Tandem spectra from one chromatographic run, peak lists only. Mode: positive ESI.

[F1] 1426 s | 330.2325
Mz <- c(277.1793, 137.0600, 81.0733, 249.1790, 231.1685, 175.1160, 109.0666, 213.1601, 165.1187, 98.9843, 107.0837, 203.1781, 157.0969, 294.2082)
height <- c(9999, 8217, 2558, 2214, 1586, 1237, 976, 945, 740, 716, 670, 666, 631, 617)

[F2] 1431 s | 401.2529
Mz <- c(295.2238, 277.2109, 177.1269, 329.2250, 141.1258, 347.2307, 81.0703, 319.2182, 179.1405, 171.0955, 105.0677, 93.0719, 163.1047)
height <- c(9999, 7397, 2218, 2016, 1650, 1035, 1000, 992, 743, 727, 569, 402, 355)

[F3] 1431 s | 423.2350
Mz <- c(335.2151, 405.2323, 405.2086)
height <- c(9999, 4780, 831)

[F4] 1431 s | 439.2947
Mz <- c(439.2888, 344.2539, 302.2130, 150.0929, 178.0852, 175.0744, 143.0908, 218.1527, 161.0878, 147.0807, 145.0966, 421.2678, 164.0690, 164.0745)
height <- c(9999, 3564, 538, 506, 482, 341, 309, 305, 262, 250, 249, 212, 198, 198)

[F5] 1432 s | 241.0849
Mz <- c(152.0625, 209.0582, 153.0681, 151.0528, 150.0493, 181.0685, 81.0725, 56.9678, 84.9590, 98.9738, 77.0418, 67.0572, 127.0551)
height <- c(9999, 9511, 2556, 2351, 1312, 823, 689, 635, 564, 456, 403, 376, 345)

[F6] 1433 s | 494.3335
Mz <- c(332.2828, 494.3390, 314.2640, 60.0441)
height <- c(9999, 6920, 5227, 212)

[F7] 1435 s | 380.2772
Mz <- c(102.1289, 69.0005)
height <- c(9999, 3287)

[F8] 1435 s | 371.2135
Mz <- c(266.9968, 250.9663, 355.0668, 73.0488, 281.0490, 265.0194, 248.9909, 268.9812, 133.0126, 206.9936, 149.0455, 178.9715, 285.0024, 129.0556)
height <- c(9999, 5322, 4143, 2766, 2373, 1244, 973, 573, 565, 539, 535, 463, 458, 441)

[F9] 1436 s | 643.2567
Mz <- c(643.2651, 557.2181, 281.1055, 453.1554, 367.1494, 453.1858, 539.2386, 299.1135, 281.0854, 385.1397, 557.2664, 471.1597, 641.2393, 213.0623)
height <- c(9999, 2068, 1017, 789, 775, 717, 626, 583, 565, 529, 477, 439, 341, 295)

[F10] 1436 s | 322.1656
Mz <- c(163.0813, 276.1465, 129.9675, 67.0583)
height <- c(9999, 3122, 714, 513)

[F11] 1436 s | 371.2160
Mz <- c(266.9984, 250.9669, 355.0710, 73.0481, 248.9899, 265.0195, 222.9362, 281.0529, 129.0558, 190.9920, 149.0456, 339.0440, 285.0030, 207.0327)
height <- c(9999, 4458, 4174, 2192, 1902, 1352, 1163, 1011, 779, 492, 476, 459, 441, 393)

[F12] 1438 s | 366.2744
Mz <- c(207.1138, 366.2776, 320.2250, 149.0293, 122.0624, 91.0572, 181.0504, 139.0488, 69.0731, 96.0764, 94.0263, 88.1187, 55.9350, 122.0203)
height <- c(9999, 7846, 2795, 2383, 1725, 1676, 1576, 1380, 1297, 1148, 1136, 1099, 876, 862)

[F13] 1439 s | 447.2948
Mz <- c(149.0211, 333.1671, 297.2516, 191.0007, 93.0688, 95.0878, 341.0246, 326.9918, 57.0754)
height <- c(9999, 8994, 8495, 7918, 4752, 2402, 2274, 2227, 930)

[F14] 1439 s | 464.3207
Mz <- c(279.2300, 431.0681, 282.0610, 161.1325, 151.1438, 232.0097, 149.0939)
height <- c(9999, 3176, 1284, 971, 940, 583, 467)

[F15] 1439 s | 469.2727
Mz <- c(469.2725, 271.0566, 175.1452)
height <- c(9999, 1248, 502)

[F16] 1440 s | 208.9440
Mz <- c(132.9027, 152.0631, 149.9039, 165.0704, 167.9140, 177.9157, 70.0689, 56.9678, 167.9223, 105.0667, 194.1266, 179.1037, 166.0763, 151.0510)
height <- c(9999, 7797, 7079, 4643, 3044, 2893, 2269, 1909, 1874, 1667, 1511, 1451, 1398, 1333)

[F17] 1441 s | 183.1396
Mz <- c(56.9446, 97.9685, 115.0546, 141.9583, 55.9375, 77.0402, 98.9845, 105.0336, 100.9310, 80.9761, 96.9373, 72.9384, 89.0378, 67.9361)
height <- c(9999, 7221, 4523, 2986, 2851, 2505, 2485, 1869, 1537, 1354, 1337, 1130, 1044, 983)

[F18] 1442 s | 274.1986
Mz <- c(201.0436, 173.0560, 183.0306, 77.0423, 171.0346, 170.0357, 153.0752, 214.9141, 77.0370, 173.0402, 88.0757, 133.0197, 72.0821, 86.0960)
height <- c(9999, 760, 699, 638, 487, 486, 473, 410, 380, 368, 350, 322, 316, 307)

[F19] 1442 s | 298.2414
Mz <- c(282.0535, 249.9887, 266.0205, 252.1373, 192.0003, 190.9974, 73.0467, 205.0162, 176.9879, 163.9688, 207.0327, 174.8736, 265.0171, 208.0320)
height <- c(9999, 6161, 4973, 2907, 1559, 1511, 1041, 895, 665, 640, 539, 496, 407, 360)

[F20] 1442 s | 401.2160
Mz <- c(401.2113, 277.2158, 329.1122, 295.2186, 202.9029, 355.1913, 152.0587, 141.1270, 163.1497)
height <- c(9999, 6640, 2352, 2339, 1385, 1222, 1199, 597, 414)

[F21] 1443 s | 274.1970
Mz <- c(201.0451, 173.0507, 128.0642, 170.8741, 183.0299, 154.0693, 203.0679, 171.0347, 129.0705, 153.0703, 86.0995, 84.9594, 95.0039, 72.0857)
height <- c(9999, 1206, 823, 743, 599, 588, 586, 579, 575, 547, 469, 437, 431, 376)

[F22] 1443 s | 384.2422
Mz <- c(303.2336, 157.0978, 339.2070, 236.9967, 227.1123, 225.1429, 349.2086, 59.0549, 331.2011, 225.1694, 127.8893, 86.1008, 83.0818)
height <- c(9999, 3659, 3586, 2998, 2934, 2920, 1819, 1122, 886, 730, 550, 452, 444)

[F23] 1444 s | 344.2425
Mz <- c(327.0789, 291.1931, 273.1902, 273.1636, 87.0455, 167.0721, 105.0626, 161.0967, 161.1343, 131.0841, 98.9801, 157.0978)
height <- c(9999, 4555, 4411, 2522, 1778, 1478, 1172, 968, 968, 873, 759, 478)

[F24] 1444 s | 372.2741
Mz <- c(267.9987, 356.0677, 266.9971, 251.9663, 73.0485, 250.9665, 249.9920, 74.0495, 282.0600, 282.0471, 206.0143, 266.0139, 129.0589, 355.0997)
height <- c(9999, 7011, 5961, 4672, 3872, 2428, 2218, 1267, 1153, 1133, 1072, 992, 944, 908)

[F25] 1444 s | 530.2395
Mz <- c(300.2902, 300.2751, 242.1516, 144.0653, 60.0475, 56.0528, 315.9875)
height <- c(9999, 6664, 3862, 2978, 1924, 1858, 1103)

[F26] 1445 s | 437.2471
Mz <- c(437.2455, 150.0283, 149.0122, 149.0234)
height <- c(9999, 2424, 671, 335)

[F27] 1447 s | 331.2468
Mz <- c(98.9832, 313.0342, 109.0974, 277.2245, 141.0889, 80.9747, 93.0760, 79.0562, 175.1491, 277.2104, 95.0851, 81.0751, 295.2176, 67.0589)
height <- c(9999, 7161, 1750, 1395, 1326, 1256, 1212, 744, 739, 697, 545, 503, 480, 457)

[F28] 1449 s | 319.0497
Mz <- c(219.0114, 262.9910, 190.9787, 255.2032, 200.9647, 127.8861, 67.0584)
height <- c(9999, 4140, 3442, 1990, 1766, 704, 510)

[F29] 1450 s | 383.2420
Mz <- c(383.2422, 337.1280, 342.2338, 171.1103, 167.0594)
height <- c(9999, 2102, 1059, 749, 370)

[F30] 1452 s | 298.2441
Mz <- c(282.0490, 266.0196, 249.9880, 192.0043, 250.0026, 178.9998, 248.9875, 73.0488, 206.0104, 191.9913, 257.0394, 208.0204, 193.9822, 184.8846)
height <- c(9999, 4516, 3645, 2086, 1434, 1079, 1060, 919, 897, 866, 862, 775, 749, 731)

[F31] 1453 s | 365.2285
Mz <- c(365.2289, 347.2321, 186.9223, 110.9724)
height <- c(9999, 9742, 4768, 3673)

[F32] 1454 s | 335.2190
Mz <- c(335.2239, 149.0255, 173.0866, 250.0430, 165.0878)
height <- c(9999, 1470, 500, 200, 163)

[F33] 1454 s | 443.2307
Mz <- c(397.2283, 165.0597, 337.1889, 335.1835, 371.2273, 349.2203, 253.1478, 151.0423, 139.0453)
height <- c(9999, 2439, 1494, 1489, 522, 507, 431, 333, 320)

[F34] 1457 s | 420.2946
Mz <- c(357.2536, 149.0195, 279.2319, 277.2278, 67.0556, 150.0268, 402.2191, 339.2547, 297.2462, 163.1434, 279.2157, 192.0948, 95.0874, 164.1011)
height <- c(9999, 4737, 4288, 3682, 2370, 2289, 1584, 1503, 1362, 1344, 1319, 1094, 1026, 1012)

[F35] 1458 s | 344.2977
Mz <- c(241.2302, 240.2295, 327.0746, 327.0892, 168.0586, 95.0872, 215.0214, 101.0251)
height <- c(9999, 5898, 3171, 828, 593, 446, 335, 307)

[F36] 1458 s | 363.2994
Mz <- c(346.2720, 363.3002, 292.2192, 173.0783, 251.0404, 175.1155, 119.0841, 178.0908, 69.0708, 261.0405)
height <- c(9999, 5141, 4194, 1614, 1036, 865, 714, 655, 544, 264)

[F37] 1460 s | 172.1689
Mz <- c(72.9372, 71.9319, 89.9379, 57.0726, 112.9543, 172.1662, 143.0757, 56.0534, 84.9582, 84.0773, 55.0547, 115.0554)
height <- c(9999, 9794, 5268, 2450, 2333, 2076, 946, 889, 729, 726, 587, 424)

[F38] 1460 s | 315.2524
Mz <- c(81.0692, 205.9976, 86.0963, 58.0683, 135.1147, 67.0567, 109.1035, 279.2255, 133.1029)
height <- c(9999, 5203, 4205, 4145, 3161, 2969, 2840, 1515, 1046)

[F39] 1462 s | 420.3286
Mz <- c(149.0206, 277.2137, 374.1164, 150.0216, 71.0821)
height <- c(9999, 3117, 1810, 1147, 395)

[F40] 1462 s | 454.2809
Mz <- c(454.2796, 335.2028, 335.1821, 341.0977, 197.0476, 70.0625)
height <- c(9999, 7156, 5728, 1444, 1098, 654)

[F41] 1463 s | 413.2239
Mz <- c(301.1411, 335.1900, 367.1707, 170.9986, 84.9588)
height <- c(9999, 3668, 960, 655, 462)

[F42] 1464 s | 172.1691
Mz <- c(72.9395, 71.9295, 89.9393, 71.9545, 157.0811, 89.9348, 56.9689, 55.9361, 55.9445)
height <- c(9999, 2395, 1236, 1105, 1089, 824, 328, 325, 325)

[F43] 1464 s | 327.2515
Mz <- c(98.9830, 151.0521, 152.0598, 251.0480, 153.0690, 80.9752, 233.0394, 184.8554, 174.9945, 168.0586, 251.0036, 239.1088, 168.0500, 156.8866)
height <- c(9999, 4719, 4133, 3491, 3078, 2019, 1888, 1526, 1404, 1340, 1285, 836, 815, 677)

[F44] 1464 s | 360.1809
Mz <- c(288.1287, 288.1136, 174.0528, 146.0560, 173.0375, 107.0861, 140.9079, 55.9356, 258.0394, 118.0659)
height <- c(9999, 3596, 2837, 1549, 1360, 995, 981, 618, 332, 225)

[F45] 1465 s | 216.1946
Mz <- c(198.1129, 126.0920, 70.0673, 81.0383, 121.1055, 69.0333, 188.1198, 77.0400, 72.9399, 83.0831, 67.0587, 55.9383, 98.0970)
height <- c(9999, 3608, 2265, 1827, 1489, 1405, 1391, 1188, 1156, 925, 831, 759, 335)

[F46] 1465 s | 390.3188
Mz <- c(357.0658, 268.9966, 250.9605, 252.9605, 73.0489, 373.0940, 267.0033, 75.0472, 277.2122, 81.0721, 287.0094, 149.0244, 135.1172, 131.0892)
height <- c(9999, 7841, 3798, 3545, 2254, 1494, 1454, 938, 914, 836, 787, 756, 720, 709)

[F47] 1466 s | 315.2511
Mz <- c(221.0809, 282.0553, 253.1704, 97.1099, 153.0725, 140.9215, 280.1908, 57.0718, 182.9679, 171.0892, 55.0573)
height <- c(9999, 8757, 8026, 4971, 4161, 3994, 2815, 2541, 2274, 2200, 1248)

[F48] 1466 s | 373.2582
Mz <- c(268.9962, 357.0667, 252.9649, 73.0497, 268.0023, 283.0493, 266.9958, 250.9928, 209.0206, 250.9613, 267.0145, 224.9348, 135.0086, 251.9649)
height <- c(9999, 6840, 3733, 2815, 2556, 2529, 2013, 1680, 1122, 988, 972, 970, 924, 821)

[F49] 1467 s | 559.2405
Mz <- c(300.2903, 202.0716, 453.1275, 138.0580, 220.0821)
height <- c(9999, 4633, 3683, 1356, 856)

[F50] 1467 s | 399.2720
Mz <- c(256.1657, 399.2680, 214.1216, 200.1123, 186.1195, 256.1743, 175.0156, 200.0974, 279.2207, 228.1716, 111.0479, 173.1276, 381.3000, 85.1013)
height <- c(9999, 6552, 4113, 3093, 2556, 2500, 2273, 1767, 1566, 1416, 1317, 1233, 1220, 1153)

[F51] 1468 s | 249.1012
Mz <- c(249.0996, 206.0830, 205.0824, 93.0729, 219.0938, 212.8821, 84.9587, 55.9350)
height <- c(9999, 5517, 2082, 1503, 1230, 1212, 574, 155)

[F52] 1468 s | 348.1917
Mz <- c(295.2212, 151.1114, 95.0919, 55.0559, 185.1197, 69.0737)
height <- c(9999, 2385, 1892, 1439, 660, 403)

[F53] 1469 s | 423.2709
Mz <- c(405.2235, 335.2209, 363.1241, 335.2016)
height <- c(9999, 9094, 7573, 5455)

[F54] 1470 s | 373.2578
Mz <- c(268.9916, 252.9639, 250.9767, 357.0609, 283.0474, 268.0035, 73.0481, 267.0018, 248.9824, 267.0233, 357.0759, 224.9372, 75.0439, 251.9760)
height <- c(9999, 4555, 4299, 4272, 4184, 4072, 3789, 3693, 2021, 1723, 1424, 1356, 979, 957)

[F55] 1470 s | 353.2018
Mz <- c(223.0609, 149.0251, 137.0573, 166.0895, 55.9361)
height <- c(9999, 8174, 7841, 5754, 5008)

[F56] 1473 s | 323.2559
Mz <- c(323.2513, 91.0525, 67.0548)
height <- c(9999, 903, 194)

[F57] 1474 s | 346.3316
Mz <- c(247.2395, 98.9816, 275.2026, 311.1630, 126.0945, 125.0965, 110.9798, 67.0563, 293.2167, 253.0456, 109.1033, 91.0519, 176.9841, 72.9382)
height <- c(9999, 8788, 7031, 4985, 3174, 3161, 2978, 2893, 2419, 2248, 2214, 2023, 1880, 1810)

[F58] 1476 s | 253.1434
Mz <- c(165.0911, 207.1320, 81.0688, 80.0270, 67.0561)
height <- c(9999, 6484, 1844, 1099, 335)

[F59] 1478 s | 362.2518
Mz <- c(281.2085, 274.2263, 171.0954, 292.2267, 263.1938, 246.2270, 93.0670)
height <- c(9999, 3839, 2957, 1932, 1834, 1774, 845)

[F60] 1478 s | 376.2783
Mz <- c(280.2378, 82.0724, 156.8891, 91.0566, 295.2356, 81.0689, 79.0552, 358.2287, 67.0536)
height <- c(9999, 2459, 2108, 2073, 1866, 1735, 1448, 1028, 445)

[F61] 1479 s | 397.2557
Mz <- c(397.2526, 337.2465, 337.2232, 72.0800)
height <- c(9999, 2114, 661, 489)

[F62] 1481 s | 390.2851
Mz <- c(268.9962, 357.0634, 195.1399, 149.1292, 159.1157, 277.2188, 295.2248, 277.2081, 283.0500, 252.9711, 373.1019, 252.9593, 341.0392, 301.1356)
height <- c(9999, 8695, 6357, 2920, 2256, 2192, 1955, 1949, 1915, 1745, 1570, 1461, 1201, 1128)

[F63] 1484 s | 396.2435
Mz <- c(396.2463, 336.2194, 236.1254, 221.9576, 335.2239, 149.0215, 118.0882, 72.0833, 279.1465, 235.1342, 217.0620, 59.0541, 117.0935, 105.0692)
height <- c(9999, 8876, 2235, 2168, 1332, 944, 790, 772, 608, 558, 536, 419, 394, 373)

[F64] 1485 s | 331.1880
Mz <- c(98.9869, 121.0977, 98.9791, 313.1231, 93.0750, 156.8973)
height <- c(9999, 7373, 6665, 5926, 4846, 4195)

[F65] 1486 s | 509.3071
Mz <- c(509.3022, 447.3131, 347.2669, 447.2945, 347.2481, 185.0319)
height <- c(9999, 1498, 1398, 529, 466, 170)

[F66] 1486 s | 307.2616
Mz <- c(111.0766, 55.0215, 82.9938, 110.9699, 72.9390, 64.9863, 178.0683, 117.0668, 64.9801)
height <- c(9999, 5751, 4245, 2805, 2274, 1610, 889, 720, 537)

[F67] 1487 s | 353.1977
Mz <- c(335.1818, 200.1563, 265.1184, 82.9976)
height <- c(9999, 7727, 5928, 3317)

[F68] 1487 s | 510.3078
Mz <- c(510.3105, 348.2631, 492.3056, 492.3275, 186.0426)
height <- c(9999, 1747, 890, 890, 182)

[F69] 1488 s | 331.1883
Mz <- c(331.1877, 98.9849, 295.0282, 313.0353, 208.9978, 184.9401, 313.0528, 130.0786, 277.2160, 168.0576, 167.1039, 151.1125, 295.2221, 55.0559)
height <- c(9999, 3408, 1514, 799, 637, 599, 390, 377, 367, 285, 285, 271, 189, 127)

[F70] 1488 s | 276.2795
Mz <- c(276.2820, 258.2774, 117.0674, 130.9016)
height <- c(9999, 1546, 1041, 550)

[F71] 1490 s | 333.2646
Mz <- c(279.2245, 81.0664, 243.2136, 98.9840, 185.8887, 55.0589, 109.1036, 79.0580, 67.0562, 123.1236, 98.9733, 157.1015, 57.0724)
height <- c(9999, 5385, 5329, 3954, 3496, 3170, 2678, 2279, 2099, 1897, 1700, 1071, 645)

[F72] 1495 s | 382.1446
Mz <- c(336.1686, 308.1693, 293.1008, 382.1476, 81.0396, 70.0697, 55.9352)
height <- c(9999, 9569, 6221, 3553, 3272, 1521, 1359)

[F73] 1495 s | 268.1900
Mz <- c(166.1219, 222.1837, 152.1484, 200.0997, 180.9859, 154.1275, 136.0612, 67.0582, 200.1105, 185.8876, 69.0767)
height <- c(9999, 8910, 4423, 2536, 1207, 1113, 1046, 979, 846, 815, 497)

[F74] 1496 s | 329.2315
Mz <- c(98.9846, 80.9750, 275.2029, 174.9948, 293.2106, 85.0623, 107.0819, 141.1267, 208.0238, 79.0605, 67.0544, 159.1200)
height <- c(9999, 1533, 1008, 686, 673, 506, 379, 276, 258, 254, 249, 226)

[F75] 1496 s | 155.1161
Mz <- c(67.9370, 72.9402, 81.0675, 51.9413, 85.9458, 67.0636, 67.0578)
height <- c(9999, 5561, 4794, 1279, 1097, 969, 485)

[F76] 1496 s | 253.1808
Mz <- c(98.9835, 205.0847, 80.9713, 118.9251, 105.0330, 77.0369)
height <- c(9999, 2563, 2014, 1465, 917, 393)

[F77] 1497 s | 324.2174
Mz <- c(279.0941, 149.0247, 201.0459, 87.0484, 279.0755, 159.0782, 77.0382, 57.0745)
height <- c(9999, 7973, 4628, 3808, 1817, 686, 478, 411)

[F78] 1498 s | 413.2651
Mz <- c(353.2021, 335.1837, 413.2649, 335.2015, 317.1840, 301.1367, 174.8598, 110.9789, 197.0854, 367.1718, 147.0488, 305.1825, 151.0416, 395.2128)
height <- c(9999, 7830, 7732, 4926, 3685, 2209, 842, 670, 670, 610, 579, 556, 391, 316)

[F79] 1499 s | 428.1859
Mz <- c(256.0765, 170.9730, 213.0636, 212.0555, 428.1807, 196.0600, 155.9846, 256.0571, 196.0445, 159.9497, 143.9518, 239.0497, 213.0447, 184.9843)
height <- c(9999, 5888, 4929, 3747, 3327, 3152, 2008, 1544, 1351, 1220, 1158, 995, 939, 875)

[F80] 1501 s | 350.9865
Mz <- c(333.2085, 274.9802, 181.0466)
height <- c(9999, 6811, 1842)

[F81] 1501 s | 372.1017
Mz <- c(267.9992, 98.9844, 267.0023, 251.9631, 356.0614, 73.0477, 250.9734, 327.0076, 250.9966, 249.9907, 174.9916, 74.0523, 356.0780, 133.0117)
height <- c(9999, 5580, 4985, 4616, 4050, 2932, 2729, 2531, 2389, 1958, 1781, 1761, 1717, 1677)

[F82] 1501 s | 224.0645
Mz <- c(208.0326, 192.0018, 190.0164, 163.9722, 207.0358, 190.9962, 176.9842, 165.9885, 161.9562, 118.9178, 160.0666, 118.9280, 141.9317, 133.0042)
height <- c(9999, 8676, 1715, 1514, 1432, 1032, 828, 801, 713, 679, 630, 611, 593, 574)

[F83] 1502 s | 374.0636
Mz <- c(98.9834, 176.9948, 358.0497, 329.0038, 174.9908, 252.9966, 269.9903, 253.9590, 75.0451, 73.0490, 175.0034, 169.0975, 329.0252, 268.9974)
height <- c(9999, 3220, 2588, 1717, 1531, 1171, 1037, 1006, 911, 899, 835, 821, 763, 690)

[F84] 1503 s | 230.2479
Mz <- c(230.2455, 57.0722, 212.2474, 91.0573, 212.2289, 159.1120, 94.0660)
height <- c(9999, 1108, 1069, 700, 356, 308, 237)

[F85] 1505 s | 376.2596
Mz <- c(302.1831, 292.2009, 275.1750, 293.1804, 209.1256, 218.1257, 57.0719, 125.0695, 126.0549, 358.2410, 208.1417, 191.1183, 219.1053, 259.1506)
height <- c(9999, 6270, 5941, 5704, 4555, 2321, 2188, 1414, 1343, 1324, 1131, 988, 837, 783)

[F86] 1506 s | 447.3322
Mz <- c(376.2626, 72.0823, 302.1772, 376.2281, 207.0378, 149.0268, 292.2001, 209.1336, 190.9991, 126.0526)
height <- c(9999, 6064, 2243, 1073, 1061, 676, 630, 267, 255, 207)

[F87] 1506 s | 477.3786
Mz <- c(102.1283, 376.2533, 302.1899, 209.1229, 431.1575, 74.0945)
height <- c(9999, 3808, 2561, 2130, 1529, 423)

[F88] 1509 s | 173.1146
Mz <- c(90.9031, 131.9294, 76.0243, 131.9999, 71.0638, 55.9370, 90.9772, 158.0572, 88.0121, 62.9854, 56.9463, 115.0576)
height <- c(9999, 4929, 4062, 2536, 2068, 1835, 1638, 1233, 1150, 973, 740, 526)

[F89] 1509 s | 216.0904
Mz <- c(198.1112, 126.0925, 70.0664, 71.0529, 72.9413, 133.9238, 156.0066)
height <- c(9999, 5107, 2259, 1437, 971, 658, 355)

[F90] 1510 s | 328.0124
Mz <- c(98.9842, 176.0083, 80.9725, 174.9871, 293.2100, 275.2108, 240.8796, 77.0365, 163.1164, 234.0349, 107.0844, 105.0699, 93.0681, 67.0525)
height <- c(9999, 2859, 2649, 1426, 1384, 893, 836, 709, 688, 412, 279, 276, 260, 221)

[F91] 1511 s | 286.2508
Mz <- c(286.2515, 160.1198, 146.0990, 161.1139, 142.9567, 161.1283)
height <- c(9999, 2113, 1243, 978, 922, 326)

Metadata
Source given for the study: vinegar
Instrument: Agilent 5977B,  TripleTOF5600
Material: commercial vinegar
Title: Comprehensive Metabolomic Comparison of Five Cereal Vinegars Using Non-Targeted and Chemical Isotope Labeling LC-MS Analysis
